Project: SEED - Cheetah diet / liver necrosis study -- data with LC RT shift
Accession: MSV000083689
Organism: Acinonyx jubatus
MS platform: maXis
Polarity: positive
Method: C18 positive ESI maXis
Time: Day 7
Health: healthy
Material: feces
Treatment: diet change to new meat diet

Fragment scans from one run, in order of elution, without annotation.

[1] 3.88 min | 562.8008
Peak: 70.065 / 15, Peak: 129.104 / 4, Peak: 155.044 / 4, Peak: 169.135 / 4, Peak: 172.072 / 5, Peak: 183.151 / 6, Peak: 186.124 / 4, Peak: 214.118 / 7, Peak: 215.139 / 100, Peak: 216.141 / 12, Peak: 217.082 / 5, Peak: 241.093 / 7, Peak: 353.108 / 5, Peak: 370.136 / 5, Peak: 371.123 / 3, Peak: 430.193 / 4

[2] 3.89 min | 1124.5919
Peak: 211.142 / 5, Peak: 214.116 / 6, Peak: 215.139 / 76, Peak: 216.143 / 7, Peak: 385.184 / 6, Peak: 388.150 / 6, Peak: 424.258 / 9, Peak: 425.276 / 51, Peak: 426.281 / 16, Peak: 470.193 / 5, Peak: 487.214 / 8, Peak: 524.342 / 9, Peak: 525.345 / 6, Peak: 583.242 / 4, Peak: 584.231 / 12, Peak: 601.256 / 11, Peak: 638.383 / 5, Peak: 655.305 / 7, Peak: 665.293 / 7, Peak: 666.275 / 13, Peak: 667.277 / 6, Peak: 672.333 / 12, Peak: 682.315 / 10, Peak: 683.300 / 56, Peak: 684.302 / 18, Peak: 685.307 / 5, Peak: 697.350 / 4, Peak: 700.326 / 97, Peak: 701.326 / 39, Peak: 702.326 / 9, Peak: 768.392 / 6, Peak: 797.383 / 4, Peak: 893.437 / 6, Peak: 910.461 / 33, Peak: 911.469 / 16, Peak: 1124.596 / 100

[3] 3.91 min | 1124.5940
Peak: 211.144 / 7, Peak: 214.117 / 9, Peak: 215.138 / 47, Peak: 216.146 / 5, Peak: 388.142 / 5, Peak: 425.279 / 51, Peak: 426.283 / 16, Peak: 430.200 / 7, Peak: 469.202 / 6, Peak: 487.214 / 8, Peak: 524.345 / 10, Peak: 525.344 / 6, Peak: 541.264 / 5, Peak: 566.210 / 7, Peak: 567.215 / 10, Peak: 584.230 / 6, Peak: 638.390 / 6, Peak: 655.299 / 6, Peak: 665.292 / 10, Peak: 666.272 / 9, Peak: 667.284 / 6, Peak: 672.326 / 8, Peak: 682.309 / 11, Peak: 683.301 / 62, Peak: 684.306 / 6, Peak: 685.304 / 8, Peak: 700.326 / 100, Peak: 701.329 / 32, Peak: 702.334 / 10, Peak: 768.375 / 7, Peak: 882.468 / 7, Peak: 893.448 / 8, Peak: 910.466 / 28, Peak: 911.468 / 22, Peak: 1121.545 / 9, Peak: 1124.601 / 61

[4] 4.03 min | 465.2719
Peak: 109.076 / 4, Peak: 126.102 / 4, Peak: 170.093 / 16, Peak: 180.111 / 4, Peak: 197.138 / 3, Peak: 224.104 / 4, Peak: 241.129 / 16, Peak: 271.142 / 4, Peak: 285.160 / 24, Peak: 286.165 / 4, Peak: 343.166 / 20, Peak: 344.173 / 100, Peak: 345.178 / 14, Peak: 447.257 / 3, Peak: 465.270 / 28

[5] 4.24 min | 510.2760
Peak: 70.063 / 5, Peak: 86.098 / 6, Peak: 120.083 / 5, Peak: 121.083 / 7, Peak: 124.075 / 7, Peak: 166.086 / 37, Peak: 167.090 / 5, Peak: 180.067 / 6, Peak: 180.102 / 100, Peak: 181.106 / 8, Peak: 182.108 / 5, Peak: 206.082 / 6, Peak: 224.102 / 8, Peak: 237.127 / 6, Peak: 253.120 / 12, Peak: 265.117 / 9, Peak: 275.172 / 5, Peak: 303.171 / 21, Peak: 304.173 / 8, Peak: 326.165 / 5, Peak: 343.162 / 6, Peak: 344.196 / 5, Peak: 373.156 / 5, Peak: 379.204 / 6, Peak: 415.223 / 16, Peak: 427.223 / 14, Peak: 428.215 / 6

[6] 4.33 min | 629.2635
Peak: 180.106 / 5, Peak: 341.118 / 5, Peak: 343.167 / 71, Peak: 344.169 / 18, Peak: 359.120 / 5, Peak: 363.112 / 6, Peak: 381.112 / 57, Peak: 382.120 / 19, Peak: 383.126 / 16, Peak: 387.131 / 5, Peak: 399.123 / 68, Peak: 400.128 / 34, Peak: 401.134 / 18, Peak: 405.189 / 5, Peak: 462.168 / 4, Peak: 462.212 / 7, Peak: 466.227 / 11, Peak: 467.244 / 11, Peak: 480.206 / 7, Peak: 490.222 / 6, Peak: 502.244 / 5, Peak: 505.189 / 11, Peak: 506.115 / 6, Peak: 506.196 / 85, Peak: 507.195 / 32, Peak: 508.208 / 6, Peak: 512.213 / 5, Peak: 523.201 / 4, Peak: 524.205 / 17, Peak: 591.317 / 36, Peak: 592.324 / 14, Peak: 613.305 / 5, Peak: 614.291 / 5, Peak: 622.028 / 20, Peak: 627.260 / 5, Peak: 629.262 / 100

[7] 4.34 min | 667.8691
Peak: 70.066 / 10, Peak: 169.133 / 10, Peak: 172.073 / 4, Peak: 183.150 / 6, Peak: 197.129 / 6, Peak: 203.121 / 4, Peak: 211.142 / 12, Peak: 212.147 / 3, Peak: 214.119 / 7, Peak: 217.080 / 5, Peak: 229.155 / 100, Peak: 230.158 / 14, Peak: 241.088 / 3, Peak: 259.102 / 4, Peak: 308.196 / 5, Peak: 343.169 / 5, Peak: 344.172 / 4, Peak: 370.132 / 4, Peak: 387.128 / 4, Peak: 388.152 / 3, Peak: 407.265 / 7, Peak: 425.273 / 5, Peak: 501.288 / 5, Peak: 584.233 / 5, Peak: 601.254 / 5, Peak: 635.272 / 4

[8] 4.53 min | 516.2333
Peak: 180.103 / 5, Peak: 229.133 / 4, Peak: 241.137 / 4, Peak: 243.146 / 5, Peak: 257.127 / 12, Peak: 269.130 / 5, Peak: 273.122 / 4, Peak: 273.158 / 7, Peak: 275.140 / 4, Peak: 283.144 / 8, Peak: 284.149 / 6, Peak: 289.150 / 4, Peak: 301.106 / 5, Peak: 301.154 / 100, Peak: 302.161 / 21, Peak: 303.134 / 9, Peak: 304.139 / 5, Peak: 328.143 / 31, Peak: 329.148 / 26, Peak: 330.158 / 5, Peak: 331.163 / 5, Peak: 356.139 / 5, Peak: 356.197 / 5, Peak: 367.170 / 5, Peak: 371.162 / 5, Peak: 383.155 / 5, Peak: 385.176 / 9, Peak: 395.166 / 4, Peak: 401.170 / 14, Peak: 413.171 / 17, Peak: 429.164 / 50, Peak: 430.170 / 17, Peak: 431.180 / 20, Peak: 462.260 / 4, Peak: 480.276 / 5, Peak: 516.232 / 47

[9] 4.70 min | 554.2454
Peak: 142.939 / 2, Peak: 164.069 / 3, Peak: 180.102 / 6, Peak: 184.073 / 2, Peak: 197.129 / 2, Peak: 206.082 / 3, Peak: 413.265 / 3, Peak: 500.210 / 4, Peak: 518.222 / 3, Peak: 536.238 / 18, Peak: 537.243 / 4, Peak: 538.242 / 2, Peak: 551.351 / 6, Peak: 554.245 / 100

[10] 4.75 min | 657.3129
Peak: 124.077 / 4, Peak: 166.085 / 6, Peak: 180.101 / 100, Peak: 181.106 / 14, Peak: 208.095 / 17, Peak: 247.108 / 4, Peak: 262.106 / 5, Peak: 280.120 / 15, Peak: 281.125 / 4, Peak: 290.103 / 8, Peak: 292.122 / 5, Peak: 299.135 / 5, Peak: 301.158 / 9, Peak: 303.170 / 59, Peak: 304.176 / 6, Peak: 308.113 / 75, Peak: 309.122 / 8, Peak: 372.197 / 5, Peak: 414.201 / 41, Peak: 415.202 / 9, Peak: 431.181 / 5, Peak: 432.203 / 4, Peak: 464.218 / 4, Peak: 468.210 / 10, Peak: 469.215 / 8, Peak: 472.206 / 19, Peak: 473.212 / 6, Peak: 496.211 / 5, Peak: 497.196 / 4, Peak: 514.210 / 8, Peak: 529.231 / 4, Peak: 532.223 / 29, Peak: 533.232 / 11, Peak: 605.297 / 9, Peak: 606.299 / 5, Peak: 623.305 / 13

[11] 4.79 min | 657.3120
Peak: 124.076 / 6, Peak: 166.087 / 4, Peak: 180.102 / 100, Peak: 181.106 / 17, Peak: 207.088 / 3, Peak: 208.100 / 6, Peak: 262.109 / 3, Peak: 280.116 / 9, Peak: 290.105 / 6, Peak: 299.130 / 4, Peak: 301.150 / 6, Peak: 303.171 / 42, Peak: 304.174 / 6, Peak: 308.113 / 79, Peak: 309.116 / 22, Peak: 310.115 / 4, Peak: 315.135 / 3, Peak: 329.145 / 3, Peak: 414.203 / 16, Peak: 415.200 / 5, Peak: 416.201 / 4, Peak: 429.170 / 3, Peak: 468.214 / 10, Peak: 472.212 / 21, Peak: 473.212 / 6, Peak: 496.204 / 5, Peak: 497.218 / 4, Peak: 514.217 / 13, Peak: 516.215 / 4, Peak: 529.223 / 6, Peak: 530.232 / 5, Peak: 532.229 / 17, Peak: 533.231 / 6, Peak: 534.229 / 4, Peak: 654.454 / 3

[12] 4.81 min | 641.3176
Peak: 162.091 / 31, Peak: 166.089 / 10, Peak: 180.102 / 62, Peak: 188.066 / 6, Peak: 206.082 / 100, Peak: 207.089 / 6, Peak: 208.095 / 11, Peak: 224.090 / 8, Peak: 275.137 / 7, Peak: 280.115 / 17, Peak: 289.155 / 10, Peak: 290.164 / 6, Peak: 293.150 / 9, Peak: 301.153 / 25, Peak: 302.153 / 6, Peak: 303.131 / 11, Peak: 303.172 / 22, Peak: 304.173 / 9, Peak: 308.112 / 37, Peak: 393.162 / 7, Peak: 398.210 / 26, Peak: 399.210 / 9, Peak: 401.165 / 10, Peak: 429.164 / 24, Peak: 430.168 / 10, Peak: 431.180 / 11, Peak: 432.188 / 7, Peak: 456.210 / 10, Peak: 480.211 / 10, Peak: 499.208 / 6, Peak: 514.222 / 8, Peak: 516.235 / 6, Peak: 517.217 / 32, Peak: 518.222 / 11, Peak: 621.287 / 7, Peak: 639.299 / 9

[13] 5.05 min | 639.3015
Peak: 124.076 / 7, Peak: 166.086 / 5, Peak: 180.101 / 5, Peak: 209.131 / 6, Peak: 223.109 / 11, Peak: 257.128 / 5, Peak: 271.146 / 4, Peak: 284.156 / 4, Peak: 287.138 / 5, Peak: 288.146 / 6, Peak: 289.152 / 8, Peak: 301.114 / 5, Peak: 301.154 / 100, Peak: 302.159 / 22, Peak: 303.134 / 10, Peak: 303.169 / 6, Peak: 319.131 / 5, Peak: 328.144 / 14, Peak: 329.151 / 21, Peak: 331.167 / 11, Peak: 353.150 / 4, Peak: 357.182 / 4, Peak: 371.162 / 11, Peak: 372.164 / 5, Peak: 401.174 / 10, Peak: 402.177 / 4, Peak: 411.159 / 6, Peak: 413.169 / 29, Peak: 429.164 / 92, Peak: 430.170 / 30, Peak: 431.180 / 74, Peak: 432.185 / 28, Peak: 516.235 / 43, Peak: 517.236 / 13, Peak: 621.298 / 5, Peak: 639.302 / 30

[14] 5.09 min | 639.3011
Peak: 124.076 / 5, Peak: 164.106 / 3, Peak: 166.088 / 5, Peak: 192.102 / 3, Peak: 193.102 / 4, Peak: 209.128 / 6, Peak: 271.141 / 4, Peak: 285.128 / 4, Peak: 289.152 / 10, Peak: 301.156 / 100, Peak: 302.157 / 23, Peak: 303.134 / 6, Peak: 329.146 / 11, Peak: 330.156 / 3, Peak: 371.163 / 4, Peak: 401.168 / 7, Peak: 413.173 / 9, Peak: 414.175 / 4, Peak: 429.169 / 29, Peak: 430.167 / 10, Peak: 431.180 / 37, Peak: 432.183 / 10, Peak: 478.202 / 3, Peak: 516.226 / 7, Peak: 639.302 / 6

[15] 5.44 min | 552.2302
Peak: 107.086 / 5, Peak: 121.100 / 4, Peak: 136.918 / 4, Peak: 149.136 / 4, Peak: 159.122 / 4, Peak: 180.103 / 3, Peak: 243.213 / 4, Peak: 247.176 / 4, Peak: 357.284 / 8, Peak: 358.282 / 3, Peak: 393.275 / 4, Peak: 395.226 / 74, Peak: 396.228 / 21, Peak: 399.116 / 4, Peak: 413.236 / 100, Peak: 414.238 / 29, Peak: 415.238 / 7, Peak: 431.247 / 44, Peak: 432.250 / 12, Peak: 435.283 / 3, Peak: 449.264 / 6, Peak: 453.298 / 7, Peak: 493.193 / 84, Peak: 494.199 / 23, Peak: 495.206 / 11, Peak: 497.186 / 3, Peak: 511.204 / 96, Peak: 512.204 / 34, Peak: 513.204 / 9, Peak: 515.338 / 3, Peak: 529.214 / 84, Peak: 530.217 / 33, Peak: 531.218 / 11, Peak: 547.225 / 21, Peak: 548.222 / 6, Peak: 549.226 / 4

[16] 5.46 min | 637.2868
Peak: 164.920 / 3, Peak: 192.102 / 5, Peak: 207.115 / 4, Peak: 209.127 / 3, Peak: 231.114 / 3, Peak: 257.128 / 5, Peak: 271.144 / 4, Peak: 285.119 / 4, Peak: 288.146 / 5, Peak: 289.162 / 5, Peak: 299.139 / 3, Peak: 301.154 / 100, Peak: 302.158 / 15, Peak: 303.136 / 10, Peak: 319.130 / 7, Peak: 328.140 / 6, Peak: 329.150 / 11, Peak: 335.132 / 3, Peak: 367.166 / 4, Peak: 401.174 / 5, Peak: 411.157 / 5, Peak: 413.172 / 9, Peak: 429.164 / 26, Peak: 430.170 / 7, Peak: 431.181 / 13, Peak: 432.187 / 8, Peak: 516.234 / 9, Peak: 517.239 / 4, Peak: 637.286 / 33

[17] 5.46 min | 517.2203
Peak: 123.116 / 4, Peak: 142.939 / 100, Peak: 144.938 / 6, Peak: 149.132 / 5, Peak: 341.181 / 3, Peak: 397.272 / 9, Peak: 411.227 / 4, Peak: 413.234 / 11, Peak: 414.243 / 6, Peak: 431.245 / 18, Peak: 432.248 / 5, Peak: 433.255 / 4, Peak: 449.258 / 25, Peak: 467.268 / 11, Peak: 515.364 / 4

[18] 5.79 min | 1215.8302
Peak: 823.538 / 100, Peak: 824.542 / 51, Peak: 825.545 / 15, Peak: 826.544 / 3

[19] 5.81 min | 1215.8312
Peak: 435.249 / 5, Peak: 819.507 / 16, Peak: 820.510 / 19, Peak: 821.523 / 100, Peak: 822.527 / 50, Peak: 823.538 / 62, Peak: 824.542 / 27, Peak: 825.538 / 10, Peak: 826.536 / 3

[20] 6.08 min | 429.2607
Peak: 161.132 / 5, Peak: 175.148 / 5, Peak: 184.117 / 4, Peak: 213.160 / 4, Peak: 333.074 / 6, Peak: 337.209 / 4, Peak: 395.296 / 12, Peak: 413.298 / 5, Peak: 427.120 / 5, Peak: 427.253 / 4, Peak: 429.260 / 100

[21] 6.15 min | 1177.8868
Peak: 339.269 / 13, Peak: 340.272 / 3, Peak: 357.280 / 100, Peak: 358.283 / 52, Peak: 359.286 / 7, Peak: 375.290 / 34, Peak: 376.293 / 9, Peak: 393.300 / 4, Peak: 767.583 / 6, Peak: 785.593 / 26, Peak: 786.596 / 15, Peak: 787.600 / 4

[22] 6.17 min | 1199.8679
Peak: 413.267 / 3, Peak: 415.283 / 100, Peak: 416.286 / 25, Peak: 417.289 / 4, Peak: 433.293 / 13, Peak: 434.297 / 3, Peak: 807.575 / 17, Peak: 808.579 / 9

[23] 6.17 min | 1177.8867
Peak: 339.269 / 14, Peak: 340.272 / 3, Peak: 357.279 / 100, Peak: 358.283 / 54, Peak: 359.285 / 7, Peak: 375.290 / 34, Peak: 376.293 / 9, Peak: 393.300 / 4, Peak: 767.582 / 5, Peak: 785.593 / 24, Peak: 786.596 / 14, Peak: 787.599 / 4

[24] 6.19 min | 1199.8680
Peak: 413.267 / 14, Peak: 414.271 / 4, Peak: 415.283 / 100, Peak: 416.286 / 26, Peak: 417.289 / 4, Peak: 433.293 / 13, Peak: 434.297 / 3, Peak: 807.575 / 17, Peak: 808.579 / 9

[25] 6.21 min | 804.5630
Peak: 357.280 / 7, Peak: 413.266 / 100, Peak: 414.270 / 25, Peak: 415.282 / 29, Peak: 416.285 / 5, Peak: 433.293 / 4

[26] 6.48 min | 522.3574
Peak: 86.097 / 9, Peak: 103.055 / 7, Peak: 104.107 / 35, Peak: 120.081 / 46, Peak: 135.116 / 8, Peak: 145.102 / 6, Peak: 147.117 / 7, Peak: 159.117 / 11, Peak: 161.131 / 6, Peak: 166.086 / 86, Peak: 167.087 / 9, Peak: 184.074 / 100, Peak: 185.076 / 6, Peak: 187.148 / 10, Peak: 199.153 / 6, Peak: 201.164 / 13, Peak: 211.149 / 6, Peak: 212.155 / 6, Peak: 213.164 / 7, Peak: 217.159 / 7, Peak: 225.162 / 15, Peak: 227.178 / 6, Peak: 229.160 / 12, Peak: 229.197 / 6, Peak: 245.045 / 10, Peak: 248.130 / 9, Peak: 297.220 / 6, Peak: 297.259 / 10, Peak: 321.256 / 29, Peak: 322.255 / 6, Peak: 339.269 / 42, Peak: 340.272 / 11, Peak: 504.347 / 34, Peak: 505.344 / 10, Peak: 519.366 / 11, Peak: 520.336 / 11

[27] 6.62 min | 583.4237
Peak: 293.179 / 30, Peak: 294.183 / 6, Peak: 311.189 / 92, Peak: 312.193 / 23, Peak: 329.201 / 100, Peak: 330.204 / 22, Peak: 347.211 / 63, Peak: 348.214 / 13, Peak: 583.422 / 23

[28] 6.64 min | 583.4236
Peak: 287.158 / 10, Peak: 293.179 / 39, Peak: 294.183 / 6, Peak: 311.190 / 100, Peak: 312.194 / 23, Peak: 315.188 / 3, Peak: 329.199 / 94, Peak: 330.203 / 22, Peak: 347.212 / 62, Peak: 348.216 / 16, Peak: 581.276 / 4, Peak: 581.421 / 3, Peak: 583.422 / 20

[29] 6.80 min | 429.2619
Peak: 145.099 / 5, Peak: 165.091 / 5, Peak: 255.211 / 7, Peak: 293.174 / 5, Peak: 397.309 / 12, Peak: 411.252 / 5, Peak: 427.275 / 7, Peak: 429.259 / 100

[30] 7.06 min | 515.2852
Peak: 80.947 / 100, Peak: 82.946 / 38, Peak: 415.254 / 28, Peak: 433.265 / 56, Peak: 451.280 / 26, Peak: 455.279 / 27, Peak: 457.327 / 31, Peak: 473.296 / 80, Peak: 477.292 / 77, Peak: 479.306 / 33, Peak: 491.312 / 83, Peak: 513.318 / 27, Peak: 513.359 / 57
